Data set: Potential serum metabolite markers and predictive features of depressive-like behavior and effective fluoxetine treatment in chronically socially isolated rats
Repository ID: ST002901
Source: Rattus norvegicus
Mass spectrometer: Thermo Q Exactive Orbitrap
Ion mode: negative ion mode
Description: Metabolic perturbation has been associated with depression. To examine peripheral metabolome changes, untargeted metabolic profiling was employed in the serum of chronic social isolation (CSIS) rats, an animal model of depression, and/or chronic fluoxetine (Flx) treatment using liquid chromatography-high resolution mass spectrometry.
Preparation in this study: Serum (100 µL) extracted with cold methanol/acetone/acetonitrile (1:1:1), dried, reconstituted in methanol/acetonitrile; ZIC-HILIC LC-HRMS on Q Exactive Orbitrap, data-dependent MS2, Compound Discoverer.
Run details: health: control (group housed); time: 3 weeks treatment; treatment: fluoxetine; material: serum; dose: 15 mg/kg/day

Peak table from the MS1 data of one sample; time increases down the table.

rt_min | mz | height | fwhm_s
4.96 | 112.042 | 1.2e4 | 26
4.96 | 261.079 | 1.1e4 | 13
4.96 | 176.994 | 1.0e4 | 37
4.96 | 133.013 | 8.6e3 | 13
5.02 | 89.047 | 5.1e4 | 67
5.02 | 259.018 | 3.4e4 | 16
5.02 | 189.998 | 2.9e4 | 74
5.02 | 248.078 | 2.4e4 | 20
5.02 | 89.003 | 2.4e4 | 16
5.02 | 220.977 | 1.9e4 | 30
5.02 | 204.013 | 1.1e4 | 30
5.02 | 62.985 | 9.4e3 | 36
5.07 | 230.997 | 2.4e5 | 23
5.07 | 323.071 | 7.5e4 | 20
5.07 | 239.078 | 6.7e4 | 20
5.07 | 553.302 | 6.1e4 | 20
5.07 | 176.018 | 5.8e4 | 20
5.07 | 247.063 | 5.7e4 | 20
5.07 | 263.058 | 3.9e4 | 20
5.07 | 63.747 | 3.5e4 | 20
5.07 | 260.002 | 2.3e4 | 17
5.07 | 386.066 | 2.2e4 | 16
5.07 | 154.027 | 1.6e4 | 17
5.07 | 105.024 | 1.6e4 | 26
5.07 | 246.067 | 1.6e4 | 23
5.07 | 307.084 | 1.3e4 | 13
5.07 | 239.104 | 1.2e4 | 27
5.07 | 378.159 | 1.2e4 | 43
5.07 | 150.050 | 1.1e4 | 27
5.07 | 269.088 | 1.1e4 | 13
5.07 | 162.024 | 1.0e4 | 20
5.07 | 153.043 | 9.8e3 | 13
5.13 | 185.023 | 4.2e5 | 30
5.13 | 195.052 | 2.2e5 | 43
5.13 | 146.967 | 1.2e5 | 37
5.13 | 131.036 | 9.6e4 | 23
5.13 | 157.028 | 9.5e4 | 13
5.13 | 212.042 | 6.2e4 | 23
5.13 | 188.003 | 5.4e4 | 20
5.13 | 138.032 | 3.5e4 | 17
5.13 | 115.005 | 2.5e4 | 30
5.13 | 156.031 | 2.3e4 | 26
5.13 | 255.072 | 2.1e4 | 20
5.13 | 200.003 | 2.1e4 | 20
5.13 | 405.213 | 1.7e4 | 47
5.13 | 233.028 | 1.4e4 | 50
5.13 | 232.083 | 1.4e4 | 20
5.13 | 204.088 | 1.3e4 | 88
5.13 | 277.074 | 1.3e4 | 33
5.13 | 408.048 | 1.3e4 | 13
5.13 | 272.064 | 1.2e4 | 20
5.13 | 353.200 | 1.2e4 | 37
5.13 | 237.062 | 1.1e4 | 26
5.13 | 187.062 | 1.1e4 | 37
5.13 | 531.854 | 9.1e3 | 17
5.13 | 162.941 | 8.2e3 | 30
5.18 | 245.114 | 4.7e5 | 20
5.18 | 335.110 | 1.6e5 | 13
5.18 | 132.031 | 1.4e5 | 23
5.18 | 250.068 | 1.3e5 | 20
5.18 | 71.014 | 9.1e4 | 54
5.18 | 351.104 | 8.1e4 | 17
5.18 | 458.087 | 6.9e4 | 17
5.18 | 433.158 | 5.4e4 | 13
5.18 | 125.073 | 5.2e4 | 17
5.18 | 145.063 | 5.2e4 | 20
5.18 | 305.033 | 4.8e4 | 20
5.18 | 272.050 | 4.7e4 | 17
5.18 | 223.050 | 4.1e4 | 17
5.18 | 205.072 | 3.7e4 | 33
5.18 | 127.053 | 3.7e4 | 17
5.18 | 143.084 | 2.4e4 | 20
5.18 | 279.089 | 2.3e4 | 13
5.18 | 169.063 | 2.2e4 | 17
5.18 | 365.120 | 2.1e4 | 13
5.18 | 421.110 | 2.0e4 | 17
5.18 | 186.042 | 1.7e4 | 30
5.18 | 167.036 | 1.5e4 | 20
5.18 | 247.028 | 1.3e4 | 17
5.18 | 188.070 | 1.3e4 | 13
5.18 | 155.047 | 1.3e4 | 13
5.18 | 330.092 | 1.2e4 | 17
5.18 | 417.176 | 1.2e4 | 37
5.18 | 230.067 | 1.2e4 | 33
5.18 | 61.990 | 1.2e4 | 20
5.18 | 373.114 | 1.1e4 | 17
5.18 | 156.006 | 1.1e4 | 84
5.18 | 262.075 | 1.0e4 | 13
5.18 | 400.082 | 9.8e3 | 23
5.18 | 129.040 | 8.0e3 | 30
5.18 | 145.015 | 8.0e3 | 26
5.24 | 167.057 | 2.9e5 | 17
5.24 | 219.069 | 1.7e5 | 20
5.24 | 251.095 | 1.2e5 | 13
5.24 | 235.063 | 1.2e5 | 17
5.24 | 92.929 | 5.5e4 | 34
5.24 | 218.072 | 5.5e4 | 17
5.24 | 265.083 | 4.6e4 | 17
5.24 | 234.067 | 2.7e4 | 13
5.24 | 281.091 | 2.4e4 | 17
